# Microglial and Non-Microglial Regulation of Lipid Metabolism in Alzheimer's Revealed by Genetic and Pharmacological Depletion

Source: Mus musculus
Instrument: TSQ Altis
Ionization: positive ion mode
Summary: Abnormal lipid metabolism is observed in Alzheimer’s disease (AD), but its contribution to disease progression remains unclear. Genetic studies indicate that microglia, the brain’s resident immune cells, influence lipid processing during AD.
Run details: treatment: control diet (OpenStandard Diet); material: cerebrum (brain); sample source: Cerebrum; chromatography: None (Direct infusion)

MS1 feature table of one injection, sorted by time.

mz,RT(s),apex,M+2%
901.0,308,2.4e5,-
967.9,308,2.3e5,-
927.9,308,2.3e5,-
982.7,308,2.2e5,-
954.9,308,2.2e5,-
920.5,308,2.1e5,-
957.6,308,1.7e5,-
925.2,309,3.5e5,-
902.8,309,2.8e5,-
641.0,309,2.7e5,-
924.1,309,2.5e5,-
952.0,309,2.3e5,-
995.7,309,2.0e5,-
715.6,309,4.7e5,-
969.8,309,2.9e5,-
637.4,309,2.8e5,-
875.6,309,2.5e5,-
654.5,309,2.5e5,-
891.8,309,2.5e5,-
869.2,309,2.4e5,-
904.5,309,2.4e5,-
944.9,309,2.3e5,-
607.3,309,2.2e5,-
973.3,309,2.2e5,-
866.0,309,1.9e5,-
916.5,309,1.9e5,-
963.1,309,1.9e5,-
958.0,310,5.0e5,-
667.5,310,4.9e5,-
668.5,310,4.5e5,-
667.1,310,3.0e5,-
887.6,310,2.7e5,-
628.6,310,2.5e5,-
874.6,310,2.4e5,-
925.7,310,1.9e5,-
982.0,310,1.8e5,-
964.8,311,2.7e5,-
625.3,311,2.5e5,-
950.0,311,2.1e5,-
891.3,311,2.1e5,-
975.0,311,1.7e5,-
748.4,312,1.1e6,-
749.5,312,9.5e5,-
876.4,312,2.3e5,-
961.4,312,2.0e5,-
994.4,312,1.9e5,-
630.5,313,1.0e6,-
838.6,313,5.6e5,-
726.7,313,3.8e5,-
875.1,313,2.3e5,-
979.6,313,2.2e5,-
892.9,313,2.2e5,-
638.5,313,2.1e5,-
952.6,313,2.1e5,-
609.6,313,2.0e5,-
958.8,313,1.9e5,-
626.8,313,1.7e5,-
688.6,313,3.2e5,-
911.7,313,3.1e5,-
652.5,313,2.6e5,-
909.7,313,2.4e5,-
866.6,313,2.2e5,-
918.4,313,2.2e5,-
920.9,313,2.1e5,-
907.8,313,2.1e5,-
666.6,313,2.1e5,-
984.7,313,2.0e5,-
992.6,313,2.0e5,-
622.4,313,1.8e5,-
650.5,313,1.7e5,-
673.2,314,8.3e5,-
778.6,314,6.7e5,-
729.5,314,3.6e5,-
901.6,314,3.1e5,-
658.5,314,2.7e5,-
634.5,314,2.7e5,-
663.1,314,2.5e5,-
877.8,314,2.1e5,-
906.2,314,2.0e5,-
998.4,314,1.9e5,-
856.7,315,5.0e5,-
701.6,315,3.4e5,-
691.3,315,3.2e5,-
729.4,315,3.1e5,-
896.6,315,3.1e5,-
665.0,315,2.5e5,-
997.9,315,2.3e5,-
916.1,315,2.3e5,-
889.7,315,2.1e5,-
990.9,315,2.0e5,-
910.3,315,1.9e5,-
623.5,316,3.6e5,-
948.1,316,2.9e5,-
884.7,316,2.8e5,-
709.9,316,2.7e5,-
905.6,316,2.6e5,-
904.8,316,2.1e5,-
953.5,316,2.1e5,-
989.6,316,2.1e5,-
949.5,316,2.0e5,-
636.3,316,2.0e5,-
704.9,316,1.8e5,-
655.3,316,1.8e5,-
671.4,317,6.1e5,-
945.7,317,5.7e5,-
707.1,317,2.7e5,-
911.5,317,2.7e5,-
921.6,317,2.4e5,-
651.2,317,2.4e5,-
677.4,317,2.4e5,-
936.6,317,2.3e5,-
919.6,317,2.1e5,-
982.3,317,2.1e5,-
996.1,317,1.9e5,-
932.0,317,1.8e5,-
928.8,317,3.2e5,-
943.7,317,2.7e5,-
898.2,317,2.4e5,-
665.8,317,2.3e5,-
622.7,317,2.1e5,-
638.2,317,2.1e5,-
985.8,317,2.0e5,-
657.1,317,2.0e5,-
920.2,317,1.8e5,-
717.2,318,2.7e5,-
704.3,318,2.2e5,-
882.3,318,1.9e5,-
732.6,319,5.7e5,-
827.7,319,3.9e5,-
952.5,319,3.2e5,-
894.4,319,2.4e5,-
957.7,319,2.3e5,-
712.4,319,2.2e5,-
868.7,319,2.2e5,-
978.2,319,1.9e5,-
878.7,320,4.7e5,-
879.6,320,3.0e5,-
664.4,320,2.8e5,-
643.7,320,2.4e5,-
609.3,320,2.4e5,-
890.7,320,2.3e5,-
706.6,320,2.2e5,-
957.0,320,1.9e5,-
974.8,320,1.8e5,-
608.1,320,1.7e5,-
716.6,321,9.2e5,-
864.6,321,5.0e5,-
627.5,321,3.2e5,-
956.7,321,2.2e5,-
640.6,321,4.9e5,-
687.6,322,6.7e5,-
941.8,322,5.3e5,-
941.1,322,4.4e5,-
686.6,322,3.3e5,-
661.2,322,3.1e5,-
922.0,322,2.0e5,-
827.1,322,2.0e5,-
650.2,322,1.9e5,-
966.2,322,1.8e5,-
949.9,323,4.8e5,-
950.5,323,3.4e5,-
720.7,323,3.1e5,-
715.1,323,2.4e5,-
728.1,323,2.2e5,-
883.1,323,1.6e5,-
982.4,324,2.2e5,-
638.6,324,1.9e5,-
991.1,324,1.7e5,-
972.0,325,2.8e5,-
712.5,325,2.5e5,-
983.1,325,2.4e5,-
917.6,325,2.3e5,-
656.5,325,2.3e5,-
969.2,325,2.2e5,-
872.2,325,1.8e5,-
980.4,325,1.6e5,-
833.6,325,1.2e6,-
730.5,325,5.0e5,-
647.8,325,2.4e5,-
927.2,325,2.1e5,-
937.3,325,1.8e5,-
654.8,325,1.6e5,-
744.7,326,6.8e5,-
749.2,326,4.3e5,-
855.6,326,3.5e5,-
959.9,326,2.5e5,-
611.7,326,2.2e5,-
889.4,326,2.2e5,-
926.0,326,2.0e5,-
963.4,326,1.9e5,-
947.7,327,3.6e5,-
664.0,327,2.6e5,-
994.8,327,2.2e5,-
907.4,327,2.2e5,-
664.8,327,1.9e5,-
943.9,328,4.0e5,-
674.9,328,3.1e5,-
998.2,328,2.3e5,-
717.3,329,5.0e5,-
867.8,329,3.0e5,-
